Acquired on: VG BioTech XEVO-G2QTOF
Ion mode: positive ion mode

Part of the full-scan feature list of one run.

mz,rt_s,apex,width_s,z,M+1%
343.140,205,4.0e2,1,-,-
130.966,206,4.9e2,2,-,-
707.177,206,3.4e2,2,-,-
341.139,206,8.1e2,2,-,-
395.060,206,3.9e2,1,-,-
207.066,206,6.9e2,1,-,-
504.186,206,6.3e2,3,-,-
177.052,206,3.9e2,1,-,-
169.975,206,3.4e2,1,-,-
470.230,207,4.2e2,1,-,-
177.055,207,3.5e2,2,-,-
341.133,207,7.7e2,1,-,-
164.047,207,6.1e2,1,-,-
534.196,207,4.1e2,2,-,-
709.202,207,3.8e2,1,-,-
140.107,207,4.9e2,1,-,-
225.151,207,6.8e2,1,-,-
179.031,207,8.3e2,1,1,21
342.135,208,5.7e2,1,1,37
113.059,208,4.4e2,2,-,-
158.007,208,4.0e2,1,-,-
242.163,208,3.9e2,1,-,-
135.118,208,6.9e2,3,-,-
325.071,208,4.6e2,2,-,-
179.142,208,4.6e2,1,-,-
341.144,208,3.7e2,1,-,-
161.132,208,9.4e2,3,-,-
611.163,208,5.4e2,2,-,-
95.086,208,4.3e2,2,-,-
707.182,208,3.8e2,1,-,-
147.117,208,5.2e2,3,-,-
165.127,208,3.8e2,2,-,-
369.190,208,3.8e2,1,-,-
709.200,209,4.9e2,2,1,25
432.260,209,7.1e2,1,-,-
158.003,209,4.5e2,1,-,-
421.147,209,4.8e2,2,-,-
440.109,209,4.1e2,1,-,-
123.081,209,4.5e2,1,-,-
209.147,209,3.6e2,1,-,-
387.197,209,7.2e2,1,-,-
595.164,209,4.7e2,1,-,-
215.073,209,3.5e2,2,-,-
126.092,209,5.4e2,1,-,-
135.115,210,4.5e2,1,-,-
227.145,210,4.1e2,1,-,-
158.005,210,5.6e2,4,-,-
377.060,210,7.5e2,1,-,-
595.171,210,5.3e2,1,-,-
148.046,210,7.7e2,1,1,15
207.066,211,5.4e2,3,-,-
128.951,211,5.4e2,4,-,-
355.102,212,5.4e2,2,-,-
197.118,212,9.3e2,3,-,-
110.021,212,6.4e2,2,-,-
645.147,212,3.4e2,1,1,47
237.181,212,3.9e2,1,-,-
237.188,213,7.4e2,2,-,-
233.088,213,5.0e2,1,-,-
164.047,213,3.6e2,1,-,-
377.058,213,4.5e2,1,-,-
141.959,213,3.4e2,2,-,-
359.170,214,7.4e2,1,-,-
175.150,214,5.1e2,1,-,-
173.134,214,3.8e2,1,-,-
627.158,214,3.8e2,1,-,-
338.097,214,3.4e2,2,-,-
164.042,214,6.8e2,1,-,-
421.149,214,3.5e2,1,-,-
197.114,214,3.5e2,1,-,-
181.047,214,3.4e2,2,-,-
110.020,215,5.6e2,1,-,-
355.104,215,4.0e2,1,1,33
337.097,215,7.6e2,1,-,-
130.967,215,5.9e2,2,-,-
345.133,215,5.8e2,1,-,-
401.163,215,4.8e2,1,-,-
169.978,216,4.1e2,6,-,-
345.131,216,4.6e2,1,-,-
401.157,216,5.0e2,1,-,-
342.135,216,5.4e2,2,-,-
355.100,217,4.1e2,2,-,-
128.951,217,4.9e2,3,-,-
110.020,217,6.1e2,4,-,-
563.188,217,3.4e2,1,-,-
171.992,218,3.8e2,1,-,-
158.003,218,6.7e2,6,-,-
934.250,218,9.0e2,1,-,-
169.982,218,3.8e2,2,-,-
224.167,219,8.2e2,3,-,-
355.102,219,4.6e2,2,-,-
169.977,219,4.7e2,5,-,-
443.298,220,4.0e2,3,-,-
465.104,220,5.5e2,2,-,-
369.117,221,5.4e2,1,-,-
130.965,221,5.3e2,3,-,-
935.248,221,4.6e2,4,-,-
465.092,221,3.9e2,2,-,-
110.096,221,5.3e2,4,-,-
224.164,221,5.9e2,1,-,-
110.101,221,3.8e2,2,-,-
178.059,222,3.9e2,1,-,-
369.120,222,5.9e2,3,-,-
207.138,223,4.6e2,3,-,-
211.154,223,3.4e2,1,-,-
128.951,223,4.1e2,2,-,-
527.618,224,4.3e2,2,-,-
391.079,224,5.1e2,2,-,-
935.273,224,7.0e2,1,-,-
130.967,224,6.5e2,6,-,-
506.098,225,4.3e2,2,-,-
611.167,225,8.4e2,2,-,-
526.617,225,3.6e2,2,-,-
220.150,225,3.5e2,1,-,-
517.135,225,4.6e2,5,-,-
612.157,225,3.6e2,1,-,-
935.264,225,3.5e2,1,-,-
919.251,225,9.3e2,2,-,-
611.153,226,8.9e2,1,1,27
448.102,226,3.7e2,2,-,-
207.136,226,7.2e2,2,-,-
412.228,226,5.7e2,1,1,36
137.097,227,6.0e2,2,-,-
918.266,227,8.5e2,1,-,-
295.098,227,4.0e2,2,-,-
572.272,227,7.0e2,2,-,-
517.126,227,3.8e2,1,-,-
165.057,228,5.4e2,2,-,-
433.140,228,6.7e2,1,-,-
137.098,228,3.9e2,1,-,-
165.053,228,5.6e2,3,-,-
917.268,228,8.7e2,1,-,-
933.236,228,7.0e2,1,-,-
932.232,228,6.7e2,1,-,-
932.247,229,8.7e2,2,-,-
934.275,229,4.3e2,1,-,-
359.171,229,7.7e2,3,-,-
918.253,229,7.5e2,1,-,-
169.976,229,5.1e2,1,-,-
158.003,230,6.7e2,1,-,-
128.951,230,4.1e2,3,-,-
651.229,230,5.5e2,3,1,42
226.153,230,4.1e2,1,-,-
225.145,230,6.3e2,1,-,-
209.154,230,3.6e2,1,-,-
933.233,231,5.2e2,1,-,-
932.238,231,4.4e2,2,-,-
651.239,231,4.4e2,2,-,-
484.134,231,6.6e2,2,-,-
918.262,231,3.5e2,1,-,-
186.956,231,4.5e2,1,-,-
197.122,231,4.2e2,1,-,-
365.134,231,4.7e2,2,-,-
147.049,231,4.4e2,1,-,-
325.079,231,4.2e2,1,-,-
447.187,231,3.5e2,3,-,-
111.020,232,5.8e2,6,-,-
325.072,232,4.3e2,3,-,-
182.985,232,3.9e2,1,-,-
197.115,232,3.6e2,2,-,-
517.133,232,7.9e2,1,1,30
916.262,232,5.6e2,1,-,-
917.236,232,4.0e2,2,-,-
932.253,232,4.6e2,1,-,-
573.277,232,3.7e2,3,-,-
189.127,232,3.7e2,3,-,-
158.003,232,5.9e2,2,-,-
207.138,233,9.7e2,4,-,-
916.229,233,6.1e2,1,-,-
632.212,233,6.2e2,1,-,-
355.102,233,3.9e2,3,-,-
572.268,233,6.0e2,1,-,-
169.977,233,5.6e2,5,-,-
613.159,234,6.8e2,1,-,-
917.243,234,3.5e2,0,1,49
343.083,234,4.6e2,2,-,-
171.994,234,3.9e2,1,-,-
123.079,234,3.5e2,1,-,-
632.216,234,8.0e2,2,1,31
110.020,234,5.1e2,1,-,-
163.039,234,8.1e2,9,-,-
301.038,234,4.3e2,1,-,-
514.147,234,4.2e2,1,1,29
649.119,234,3.5e2,1,1,28
535.142,235,7.0e2,3,-,-
627.185,235,4.3e2,1,-,-
343.080,235,7.3e2,2,-,-
449.109,235,7.2e2,2,-,-
613.175,235,8.9e2,1,1,22
648.225,235,6.1e2,1,-,-
476.193,235,8.9e2,2,-,-
207.142,235,7.2e2,1,-,-
628.183,235,4.2e2,1,-,-
916.242,235,3.7e2,1,-,-
301.033,235,4.3e2,1,-,-
514.157,236,3.4e2,1,-,-
181.123,236,3.8e2,0,-,-
581.168,236,3.6e2,1,-,-
191.142,236,7.4e2,3,-,-
514.139,236,3.9e2,3,-,-
171.993,236,3.7e2,1,-,-
209.155,237,6.6e2,2,-,-
613.167,237,4.3e2,1,-,-
130.966,237,6.8e2,11,-,-
947.274,237,3.6e2,1,-,-
363.139,237,6.2e2,1,-,-
476.201,237,4.9e2,1,-,-
514.150,237,4.4e2,2,-,-
191.145,237,6.7e2,3,-,-
163.133,237,6.0e2,3,-,-
476.185,237,4.8e2,1,-,-
112.017,238,4.3e2,1,-,-
133.099,238,3.7e2,2,-,-
133.103,238,5.3e2,1,-,-
363.137,238,5.4e2,1,-,-
186.959,238,3.8e2,1,-,-
207.139,238,3.5e2,2,-,-
315.137,238,4.9e2,1,-,-
209.155,239,5.4e2,1,-,-
612.169,239,3.6e2,1,-,-
112.020,239,3.4e2,1,-,-
506.209,239,5.7e2,1,-,-
253.146,239,4.0e2,2,-,-
209.151,239,4.4e2,1,-,-
177.055,240,4.4e2,3,-,-
581.140,240,7.0e2,1,-,-
186.956,240,4.9e2,1,-,-
544.161,240,8.3e2,1,1,32
343.080,240,4.8e2,2,-,-
206.082,240,6.3e2,2,-,-
582.163,240,3.6e2,2,-,-
836.289,240,6.1e2,1,-,-
191.141,240,3.5e2,1,-,-
506.203,241,3.9e2,1,-,-
206.086,241,5.8e2,1,-,-
110.018,241,4.5e2,1,-,-
158.003,241,7.1e2,1,-,-
916.249,241,3.5e2,3,-,-
128.950,241,5.5e2,3,-,-
837.292,241,3.9e2,1,-,-
544.159,241,3.4e2,1,-,-
111.021,242,7.0e2,2,-,-
836.299,242,3.9e2,3,-,-
446.180,242,6.7e2,1,-,-
572.270,242,8.0e2,3,-,-
446.187,242,6.5e2,1,-,-
186.959,242,3.4e2,2,-,-
836.280,242,3.9e2,1,-,-
734.134,243,3.6e2,1,-,-
169.978,243,4.8e2,4,-,-
284.131,243,7.7e2,1,-,-
611.167,243,3.9e2,1,-,-
777.259,243,3.7e2,1,-,-
733.723,243,3.5e2,1,-,-
446.193,243,4.4e2,1,-,-
130.009,243,4.1e2,3,-,-
128.952,243,3.6e2,2,-,-
467.098,244,5.1e2,1,-,-
227.181,244,4.7e2,1,-,-
302.042,244,8.4e2,2,-,-
314.140,244,3.4e2,0,-,-
397.995,244,4.2e2,1,-,-
518.007,245,5.0e2,1,-,-
158.007,245,3.4e2,1,-,-
658.001,245,3.4e2,2,-,-
289.071,245,4.7e2,3,1,21
518.022,245,5.4e2,1,-,-
476.195,246,8.3e2,2,-,-
207.138,246,3.5e2,1,-,-
130.008,246,3.4e2,2,-,-
171.994,246,4.2e2,0,-,-
158.003,246,5.7e2,6,-,-
209.151,246,4.6e2,1,-,-
130.971,246,3.5e2,1,-,-
951.134,247,3.6e2,1,-,-
448.099,247,9.3e2,3,-,-
447.085,247,4.4e2,1,-,-
285.042,247,5.0e2,3,-,-
182.190,247,3.5e2,1,-,-
186.956,247,3.6e2,1,-,-
191.145,247,4.9e2,1,-,-
447.092,247,5.9e2,3,-,-
209.154,247,3.8e2,2,-,-
141.959,248,4.3e2,1,-,-
899.214,248,4.7e2,3,-,-
447.102,248,4.6e2,2,-,-
182.987,248,3.8e2,2,-,-
314.139,248,7.2e2,4,-,-
898.197,248,7.1e2,1,-,-
476.189,249,7.9e2,3,1,21
625.168,249,3.5e2,4,-,-
625.155,249,5.9e2,1,-,-
839.298,249,3.6e2,3,-,-
128.951,249,3.9e2,2,-,-
288.057,250,5.3e2,2,-,-
643.157,250,3.7e2,3,-,-
821.283,250,4.0e2,1,-,-
158.003,250,6.1e2,4,-,-
643.170,250,5.3e2,3,-,-
839.288,250,4.0e2,2,1,51
186.955,250,3.9e2,3,-,-
653.159,251,5.2e2,2,1,35
671.156,251,4.2e2,3,-,-
821.272,251,3.4e2,1,-,-
169.979,252,4.7e2,3,-,-
507.206,252,3.8e2,3,-,-
671.170,252,5.1e2,4,-,-
835.290,252,5.0e2,1,1,52
111.020,252,7.0e2,7,-,-
613.194,252,4.3e2,1,1,32
581.203,252,7.2e2,3,1,33
112.017,252,4.0e2,2,-,-
595.185,253,3.7e2,1,-,-
158.001,253,6.0e2,1,-,-
836.271,253,3.4e2,1,-,-
163.039,253,4.0e2,5,-,-
552.102,254,7.9e2,1,-,-
130.966,254,5.3e2,5,-,-
465.100,254,4.0e2,2,-,-
506.195,254,6.0e2,1,-,-
625.168,254,4.6e2,1,-,-
186.956,254,3.7e2,1,-,-
130.971,254,4.3e2,1,-,-
130.007,254,3.4e2,3,-,-
834.283,254,5.7e2,1,-,-
169.977,254,4.7e2,3,-,-
110.020,255,5.2e2,2,-,-
163.037,255,4.4e2,1,-,-
158.002,255,8.0e2,2,-,-
313.125,256,3.6e2,3,-,-
130.010,256,3.5e2,1,-,-
450.111,256,7.6e2,2,-,-
610.172,256,7.5e2,1,-,-
610.153,256,6.7e2,1,-,-
128.950,256,4.6e2,5,-,-
109.101,256,3.4e2,2,-,-
163.043,256,4.1e2,1,-,-
151.112,257,5.4e2,3,-,-
197.117,257,6.1e2,3,-,-
151.109,257,4.2e2,1,-,-
530.212,257,5.7e2,1,-,-
501.209,257,7.5e2,1,1,27
547.221,257,4.0e2,1,-,-
530.205,257,6.2e2,1,-,-
579.188,257,5.3e2,3,-,-
1173.377,257,5.6e2,1,1,47
591.158,258,5.1e2,1,-,-
511.195,258,8.1e2,3,1,35
591.150,258,4.4e2,1,1,41
530.217,258,6.0e2,1,-,-
579.195,258,5.8e2,2,1,37
303.043,258,3.7e2,1,-,-
493.188,258,4.1e2,2,-,-
312.118,258,5.6e2,1,-,-
629.165,258,6.2e2,1,-,-
629.191,258,5.3e2,1,-,-
255.157,258,4.5e2,3,-,-
638.171,258,3.8e2,0,-,-
450.103,259,4.0e2,1,-,-
236.145,259,9.5e2,1,-,-
111.022,259,4.4e2,1,-,-
629.179,259,4.6e2,1,-,-
530.226,259,3.6e2,1,-,-
638.161,260,3.4e2,2,-,-
650.216,260,3.8e2,1,-,-
655.163,260,8.4e2,1,-,-
110.022,260,3.6e2,2,-,-
371.213,261,5.3e2,1,-,-
483.195,261,4.7e2,1,-,-
134.107,261,4.6e2,1,-,-
483.204,261,5.9e2,2,-,-
149.133,261,4.5e2,2,-,-
628.174,261,3.4e2,1,-,-
609.154,261,6.5e2,1,-,-
110.020,261,5.1e2,2,-,-
609.171,261,5.4e2,2,-,-
416.268,261,4.4e2,2,-,-
169.978,262,5.3e2,3,-,-
112.020,262,3.9e2,1,-,-
128.951,262,3.9e2,3,-,-
173.129,262,4.1e2,1,-,-
342.133,262,6.1e2,2,-,-
405.139,262,3.9e2,1,-,-
210.155,262,5.1e2,1,-,-
450.109,263,7.0e2,2,-,-
416.263,263,4.5e2,2,-,-
581.204,263,4.7e2,1,-,-
112.018,263,5.3e2,1,-,-
303.047,263,3.5e2,1,-,-
405.137,264,3.5e2,1,-,-
581.196,264,3.9e2,1,1,49
163.039,264,3.4e2,1,-,-
581.207,264,4.4e2,1,1,43
606.262,265,4.5e2,1,-,-
128.953,265,3.6e2,1,-,-
318.067,265,4.8e2,1,-,-
186.957,266,4.8e2,4,-,-
184.986,266,3.6e2,1,-,-
409.163,266,7.7e2,2,-,-
650.213,266,5.5e2,3,1,29
